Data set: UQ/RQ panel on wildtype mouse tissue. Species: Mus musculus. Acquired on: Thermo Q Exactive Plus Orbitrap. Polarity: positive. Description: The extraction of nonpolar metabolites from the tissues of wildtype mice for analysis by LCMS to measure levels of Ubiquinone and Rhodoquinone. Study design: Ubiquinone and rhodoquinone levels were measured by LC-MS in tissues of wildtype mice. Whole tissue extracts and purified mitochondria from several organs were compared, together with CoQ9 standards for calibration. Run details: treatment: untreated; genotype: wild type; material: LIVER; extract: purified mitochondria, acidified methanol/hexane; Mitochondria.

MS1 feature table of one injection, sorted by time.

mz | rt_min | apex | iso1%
902.727 | 5.14 | 3.2e4 | -
689.648 | 5.14 | 2.5e4 | -
664.649 | 5.14 | 2.2e4 | -
766.681 | 5.14 | 1.8e4 | -
689.525 | 5.14 | 1.7e4 | -
807.704 | 5.14 | 1.5e4 | -
845.728 | 5.14 | 1.5e4 | -
836.746 | 5.15 | 3.1e4 | -
879.759 | 5.15 | 2.9e4 | -
808.734 | 5.15 | 2.2e4 | -
669.655 | 5.15 | 2.1e4 | -
754.653 | 5.15 | 2.0e4 | -
616.468 | 5.16 | 4.8e4 | -
887.736 | 5.16 | 3.3e4 | -
827.726 | 5.16 | 3.0e4 | -
984.274 | 5.16 | 2.6e4 | 49
641.589 | 5.16 | 2.2e4 | -
942.240 | 5.16 | 1.9e4 | -
964.791 | 5.16 | 1.9e4 | -
631.493 | 5.16 | 1.6e4 | -
853.740 | 5.17 | 4.2e4 | 60
642.507 | 5.17 | 2.6e4 | -
924.774 | 5.17 | 2.5e4 | 87
995.794 | 5.17 | 2.1e4 | -
764.717 | 5.17 | 2.1e4 | -
672.629 | 5.17 | 2.0e4 | -
660.482 | 5.17 | 1.8e4 | -
851.727 | 5.17 | 1.7e4 | -
661.484 | 5.17 | 1.5e4 | -
997.723 | 5.18 | 5.5e4 | 75
862.766 | 5.18 | 4.0e4 | 46
928.752 | 5.18 | 2.9e4 | -
825.690 | 5.18 | 2.9e4 | -
829.642 | 5.18 | 2.8e4 | 82
824.695 | 5.18 | 2.6e4 | -
692.663 | 5.18 | 1.7e4 | -
792.736 | 5.18 | 1.6e4 | -
830.660 | 5.19 | 2.2e4 | 66
792.565 | 5.19 | 1.6e4 | -
914.768 | 5.20 | 4.8e4 | -
924.764 | 5.20 | 3.0e4 | -
739.498 | 5.20 | 2.7e4 | -
842.704 | 5.20 | 2.4e4 | -
834.746 | 5.20 | 2.2e4 | -
836.757 | 5.20 | 2.2e4 | -
955.768 | 5.20 | 2.0e4 | -
971.260 | 5.20 | 1.9e4 | -
889.773 | 5.20 | 1.7e4 | -
958.782 | 5.20 | 1.7e4 | -
782.692 | 5.20 | 1.7e4 | -
708.671 | 5.20 | 1.5e4 | -
677.484 | 5.20 | 1.5e4 | -
645.616 | 5.21 | 4.5e4 | 57
884.707 | 5.21 | 3.4e4 | -
750.730 | 5.21 | 2.3e4 | -
666.464 | 5.21 | 1.9e4 | -
699.606 | 5.21 | 1.9e4 | -
877.750 | 5.21 | 1.7e4 | -
756.678 | 5.21 | 1.7e4 | -
793.570 | 5.21 | 1.6e4 | -
890.722 | 5.22 | 4.9e4 | -
799.639 | 5.22 | 3.7e4 | 66
965.678 | 5.22 | 1.5e4 | -
662.649 | 5.23 | 5.3e4 | -
870.730 | 5.23 | 4.0e4 | -
611.621 | 5.23 | 3.6e4 | -
880.773 | 5.23 | 3.4e4 | -
730.528 | 5.23 | 3.3e4 | -
663.643 | 5.23 | 2.8e4 | -
806.763 | 5.23 | 2.3e4 | -
932.811 | 5.23 | 2.2e4 | -
783.704 | 5.23 | 2.2e4 | -
903.734 | 5.23 | 1.9e4 | -
855.737 | 5.23 | 1.8e4 | -
962.763 | 5.23 | 1.7e4 | -
787.628 | 5.23 | 1.7e4 | -
861.736 | 5.23 | 1.6e4 | -
906.789 | 5.24 | 5.7e4 | -
886.747 | 5.24 | 4.4e4 | -
936.745 | 5.24 | 3.9e4 | -
971.769 | 5.24 | 3.8e4 | -
768.672 | 5.24 | 3.4e4 | -
732.542 | 5.24 | 3.1e4 | -
874.796 | 5.24 | 2.3e4 | -
808.717 | 5.24 | 2.2e4 | -
983.278 | 5.25 | 4.2e4 | -
600.612 | 5.25 | 3.7e4 | 39
866.686 | 5.25 | 3.1e4 | -
812.703 | 5.25 | 3.1e4 | 72
713.653 | 5.25 | 3.0e4 | -
728.525 | 5.25 | 2.8e4 | -
975.710 | 5.25 | 2.7e4 | -
769.689 | 5.25 | 2.6e4 | 25
848.782 | 5.25 | 2.4e4 | 53
931.682 | 5.25 | 2.1e4 | -
901.685 | 5.25 | 1.9e4 | -
852.733 | 5.25 | 1.8e4 | -
771.543 | 5.25 | 1.7e4 | -
851.759 | 5.25 | 1.6e4 | -
976.732 | 5.25 | 1.5e4 | -
885.702 | 5.27 | 5.7e4 | -
935.702 | 5.27 | 5.1e4 | -
871.730 | 5.27 | 4.7e4 | -
884.689 | 5.27 | 4.0e4 | -
713.644 | 5.27 | 3.6e4 | 43
750.520 | 5.27 | 3.5e4 | -
716.552 | 5.27 | 3.4e4 | -
729.533 | 5.27 | 3.4e4 | -
927.717 | 5.27 | 3.3e4 | -
914.781 | 5.27 | 3.1e4 | -
872.766 | 5.27 | 3.1e4 | -
731.511 | 5.27 | 3.1e4 | -
915.685 | 5.27 | 3.0e4 | -
924.750 | 5.27 | 3.0e4 | -
965.664 | 5.27 | 2.9e4 | -
674.593 | 5.27 | 2.6e4 | -
726.450 | 5.27 | 2.5e4 | -
833.602 | 5.27 | 2.2e4 | -
770.545 | 5.27 | 2.0e4 | -
719.549 | 5.27 | 1.8e4 | -
787.474 | 5.27 | 1.7e4 | -
730.538 | 5.28 | 3.9e4 | -
678.678 | 5.28 | 3.7e4 | 41
939.784 | 5.28 | 3.4e4 | 58
860.748 | 5.28 | 3.1e4 | -
740.536 | 5.28 | 2.3e4 | -
748.707 | 5.28 | 1.8e4 | 58
702.659 | 5.28 | 1.8e4 | -
655.603 | 5.29 | 5.0e4 | 32
937.726 | 5.29 | 4.9e4 | -
938.767 | 5.29 | 4.3e4 | -
633.635 | 5.29 | 3.9e4 | -
865.657 | 5.29 | 3.1e4 | -
778.742 | 5.29 | 2.0e4 | -
661.496 | 5.29 | 1.9e4 | -
654.619 | 5.29 | 1.7e4 | -
762.700 | 5.29 | 1.7e4 | -
703.660 | 5.29 | 1.7e4 | 41
719.540 | 5.29 | 1.6e4 | -
774.591 | 5.29 | 1.6e4 | -
829.719 | 5.29 | 1.5e4 | -
945.746 | 5.30 | 5.0e4 | -
642.509 | 5.30 | 2.7e4 | 50
853.752 | 5.30 | 2.4e4 | -
822.741 | 5.30 | 2.3e4 | -
934.697 | 5.30 | 2.2e4 | -
926.749 | 5.30 | 2.2e4 | -
734.707 | 5.30 | 1.9e4 | -
744.570 | 5.30 | 1.9e4 | -
850.788 | 5.30 | 1.8e4 | -
792.578 | 5.30 | 1.6e4 | -
814.684 | 5.31 | 2.7e4 | -
996.784 | 5.31 | 2.4e4 | -
720.690 | 5.31 | 2.2e4 | 59
875.784 | 5.31 | 1.7e4 | -
950.710 | 5.31 | 1.6e4 | -
811.568 | 5.31 | 1.5e4 | -
680.659 | 5.32 | 3.2e4 | 54
933.680 | 5.32 | 3.1e4 | -
879.760 | 5.32 | 2.0e4 | -
806.744 | 5.32 | 1.9e4 | -
762.507 | 5.32 | 1.6e4 | -
673.531 | 5.32 | 1.6e4 | -
666.696 | 5.33 | 5.2e4 | 44
731.487 | 5.33 | 2.1e4 | -
822.745 | 5.33 | 2.0e4 | -
838.752 | 5.33 | 1.8e4 | -
705.133 | 5.33 | 1.5e4 | -
819.606 | 5.34 | 1.7e4 | -
640.576 | 5.34 | 1.6e4 | -
764.699 | 5.34 | 1.5e4 | -
834.754 | 5.34 | 1.5e4 | -
738.628 | 5.35 | 5.5e4 | -
878.738 | 5.35 | 2.4e4 | -
922.743 | 5.36 | 4.9e4 | -
729.554 | 5.36 | 2.9e4 | -
618.492 | 5.36 | 2.6e4 | -
796.652 | 5.36 | 2.1e4 | -
842.710 | 5.36 | 2.0e4 | -
815.682 | 5.36 | 2.0e4 | -
871.711 | 5.37 | 4.5e4 | -
885.695 | 5.37 | 4.3e4 | -
855.761 | 5.37 | 3.8e4 | 65
843.714 | 5.37 | 3.6e4 | 52
730.569 | 5.37 | 3.4e4 | -
840.710 | 5.37 | 3.0e4 | -
899.741 | 5.37 | 2.5e4 | -
881.771 | 5.37 | 2.0e4 | -
827.725 | 5.37 | 1.9e4 | -
850.780 | 5.37 | 1.9e4 | -
873.773 | 5.37 | 1.9e4 | -
792.561 | 5.37 | 1.7e4 | -
876.800 | 5.37 | 1.7e4 | -
749.553 | 5.37 | 1.6e4 | -
852.726 | 5.37 | 1.6e4 | -
864.780 | 5.38 | 4.3e4 | 47
726.595 | 5.38 | 3.1e4 | -
676.663 | 5.38 | 2.5e4 | 57
860.744 | 5.39 | 3.0e4 | 39
930.770 | 5.39 | 2.7e4 | -
641.481 | 5.39 | 1.5e4 | -
787.627 | 5.39 | 1.5e4 | -
904.746 | 5.40 | 2.8e4 | -
827.705 | 5.41 | 2.1e4 | -
640.662 | 5.41 | 1.8e4 | -
808.740 | 5.41 | 1.7e4 | -
659.629 | 5.41 | 1.6e4 | -
935.712 | 5.42 | 5.1e4 | -
862.759 | 5.42 | 4.9e4 | -
785.557 | 5.42 | 2.5e4 | -
748.555 | 5.42 | 2.4e4 | -
997.815 | 5.42 | 2.1e4 | -
842.693 | 5.42 | 2.1e4 | -
774.585 | 5.42 | 1.9e4 | -
876.824 | 5.42 | 1.9e4 | -
669.621 | 5.42 | 1.8e4 | -
742.540 | 5.43 | 4.9e4 | -
999.741 | 5.43 | 4.0e4 | -
802.484 | 5.43 | 3.1e4 | 77
764.528 | 5.43 | 2.5e4 | -
784.565 | 5.43 | 2.5e4 | -
791.542 | 5.43 | 2.1e4 | -
783.565 | 5.43 | 2.0e4 | -
800.500 | 5.43 | 1.9e4 | -
776.740 | 5.43 | 1.9e4 | -
775.577 | 5.43 | 1.7e4 | -
706.514 | 5.43 | 1.7e4 | -
901.693 | 5.43 | 1.7e4 | -
858.701 | 5.43 | 1.6e4 | -
695.703 | 5.43 | 1.6e4 | -
753.570 | 5.44 | 5.3e4 | -
977.720 | 5.44 | 4.5e4 | 61
912.722 | 5.44 | 4.0e4 | -
754.561 | 5.44 | 3.6e4 | 43
934.715 | 5.44 | 2.6e4 | -
872.695 | 5.44 | 2.5e4 | -
650.870 | 5.44 | 2.4e4 | -
967.699 | 5.44 | 2.1e4 | -
865.645 | 5.44 | 2.1e4 | -
784.573 | 5.44 | 1.9e4 | -
632.850 | 5.44 | 1.7e4 | -
687.414 | 5.44 | 1.5e4 | -
600.471 | 5.45 | 4.2e4 | 42
801.483 | 5.45 | 3.3e4 | -
810.552 | 5.45 | 2.6e4 | -
732.559 | 5.45 | 2.5e4 | -
688.602 | 5.45 | 2.5e4 | -
668.625 | 5.45 | 2.4e4 | -
767.529 | 5.45 | 2.3e4 | -
762.547 | 5.45 | 1.9e4 | -
705.514 | 5.45 | 1.6e4 | -
963.706 | 5.45 | 1.6e4 | -
829.730 | 5.45 | 1.5e4 | -
888.784 | 5.46 | 5.5e4 | -
887.644 | 5.46 | 3.8e4 | -
938.757 | 5.46 | 3.4e4 | -
746.546 | 5.46 | 3.2e4 | -
889.777 | 5.46 | 2.6e4 | -
836.741 | 5.46 | 2.5e4 | -
747.540 | 5.46 | 1.9e4 | -
820.760 | 5.46 | 1.5e4 | -
936.722 | 5.48 | 2.9e4 | -
762.533 | 5.48 | 1.9e4 | 74
703.402 | 5.48 | 1.9e4 | -
776.573 | 5.48 | 1.7e4 | -
694.671 | 5.48 | 1.6e4 | -
615.483 | 5.48 | 1.5e4 | -
655.495 | 5.49 | 2.9e4 | -
916.683 | 5.49 | 2.5e4 | -
679.475 | 5.49 | 2.5e4 | -
901.717 | 5.49 | 2.3e4 | -
955.640 | 5.49 | 2.3e4 | -
948.776 | 5.49 | 2.2e4 | -
629.500 | 5.49 | 2.0e4 | -
619.426 | 5.49 | 1.5e4 | -
853.741 | 5.49 | 1.5e4 | -
981.658 | 5.50 | 3.8e4 | -
785.569 | 5.50 | 1.8e4 | -
952.738 | 5.50 | 1.7e4 | -
908.798 | 5.50 | 1.6e4 | -
788.631 | 5.50 | 1.6e4 | -
884.717 | 5.51 | 3.5e4 | -
878.788 | 5.51 | 2.0e4 | -
792.573 | 5.51 | 1.6e4 | -
764.709 | 5.51 | 1.6e4 | -
693.463 | 5.51 | 1.5e4 | -
883.684 | 5.52 | 4.4e4 | -
942.679 | 5.52 | 4.4e4 | -
690.524 | 5.52 | 2.3e4 | -
683.633 | 5.52 | 1.9e4 | 34
649.439 | 5.52 | 1.8e4 | -
677.471 | 5.52 | 1.7e4 | -
848.788 | 5.52 | 1.6e4 | -
978.739 | 5.52 | 1.5e4 | -
656.511 | 5.53 | 2.1e4 | -
876.811 | 5.53 | 1.6e4 | -
723.511 | 5.54 | 2.5e4 | -
678.679 | 5.54 | 2.3e4 | 54
703.415 | 5.55 | 2.8e4 | -
655.383 | 5.55 | 1.5e4 | -
617.485 | 5.55 | 1.5e4 | -
841.691 | 5.56 | 4.2e4 | -
840.688 | 5.56 | 3.4e4 | -
710.512 | 5.56 | 2.7e4 | -
645.500 | 5.56 | 2.3e4 | -
793.590 | 5.56 | 2.2e4 | -
716.431 | 5.56 | 1.9e4 | -
791.558 | 5.56 | 1.7e4 | -
928.727 | 5.56 | 1.6e4 | -
601.477 | 5.56 | 1.6e4 | -
621.441 | 5.57 | 3.5e4 | 23
884.682 | 5.57 | 2.8e4 | -
717.431 | 5.57 | 2.5e4 | -
656.525 | 5.57 | 2.0e4 | -
824.092 | 5.57 | 1.9e4 | -
661.508 | 5.57 | 1.8e4 | -
753.517 | 5.57 | 1.6e4 | -
605.413 | 5.57 | 1.5e4 | -
739.507 | 5.59 | 3.5e4 | -
777.582 | 5.59 | 1.8e4 | -
659.509 | 5.59 | 1.7e4 | -
996.805 | 5.60 | 4.5e4 | 66
847.670 | 5.60 | 3.8e4 | -
854.734 | 5.60 | 1.5e4 | -
863.626 | 5.61 | 4.1e4 | 52
703.404 | 5.61 | 2.4e4 | -
936.703 | 5.61 | 2.3e4 | -
931.657 | 5.61 | 2.0e4 | -
848.651 | 5.61 | 2.0e4 | -
618.619 | 5.61 | 1.8e4 | -
623.641 | 5.61 | 1.8e4 | -
905.625 | 5.61 | 1.7e4 | -
917.692 | 5.62 | 5.2e4 | -
865.659 | 5.62 | 2.5e4 | -
816.718 | 5.62 | 1.8e4 | -
887.706 | 5.62 | 1.7e4 | -
866.782 | 5.62 | 1.6e4 | -
959.703 | 5.62 | 1.5e4 | -
764.687 | 5.62 | 1.5e4 | -
610.629 | 5.64 | 5.4e4 | -
632.505 | 5.64 | 4.0e4 | 42
748.552 | 5.64 | 2.2e4 | -
834.725 | 5.64 | 1.9e4 | 64
788.639 | 5.64 | 1.7e4 | -
857.780 | 5.64 | 1.6e4 | -
892.826 | 5.65 | 5.5e4 | -
888.773 | 5.65 | 5.1e4 | -
653.665 | 5.65 | 4.6e4 | 22
938.763 | 5.65 | 4.5e4 | -
872.752 | 5.65 | 4.2e4 | -
932.781 | 5.65 | 3.9e4 | -
907.780 | 5.65 | 3.5e4 | -
880.757 | 5.65 | 2.9e4 | -
764.526 | 5.65 | 2.8e4 | 58
953.705 | 5.65 | 2.5e4 | -
916.819 | 5.65 | 2.5e4 | -
730.558 | 5.65 | 2.3e4 | -
928.691 | 5.65 | 2.2e4 | -
719.542 | 5.65 | 1.7e4 | 56
686.650 | 5.65 | 1.6e4 | 54
643.515 | 5.65 | 1.6e4 | -
845.744 | 5.65 | 1.5e4 | -
914.783 | 5.67 | 3.1e4 | -
666.677 | 5.67 | 2.4e4 | -
940.795 | 5.67 | 2.0e4 | -
905.639 | 5.68 | 1.7e4 | -
874.682 | 5.69 | 4.3e4 | -
938.751 | 5.69 | 3.1e4 | -
844.730 | 5.69 | 2.0e4 | -
753.520 | 5.69 | 1.7e4 | -
846.762 | 5.69 | 1.6e4 | -
668.623 | 5.70 | 2.6e4 | -
918.825 | 5.70 | 2.4e4 | -
762.535 | 5.70 | 2.0e4 | -
714.514 | 5.70 | 1.7e4 | 64
916.691 | 5.71 | 5.7e4 | -
931.651 | 5.71 | 2.2e4 | -
857.758 | 5.71 | 1.7e4 | -
659.518 | 5.71 | 1.6e4 | -
845.735 | 5.72 | 2.0e4 | -
675.665 | 5.72 | 1.8e4 | -
697.650 | 5.73 | 3.2e4 | 44
886.738 | 5.73 | 2.5e4 | -
720.719 | 5.73 | 1.7e4 | 54
796.545 | 5.73 | 1.6e4 | -
692.696 | 5.74 | 4.7e4 | 46
864.784 | 5.74 | 3.4e4 | 42
937.738 | 5.75 | 4.0e4 | -
936.744 | 5.75 | 3.3e4 | -
730.424 | 5.75 | 2.4e4 | -
964.806 | 5.75 | 1.9e4 | -
857.742 | 5.75 | 1.7e4 | -
957.665 | 5.76 | 4.5e4 | 57
939.708 | 5.76 | 2.8e4 | -
703.415 | 5.76 | 2.1e4 | -
791.543 | 5.76 | 2.1e4 | -
617.466 | 5.77 | 1.6e4 | -
686.544 | 5.78 | 2.4e4 | -
975.791 | 5.78 | 1.8e4 | -
645.510 | 5.78 | 1.7e4 | -
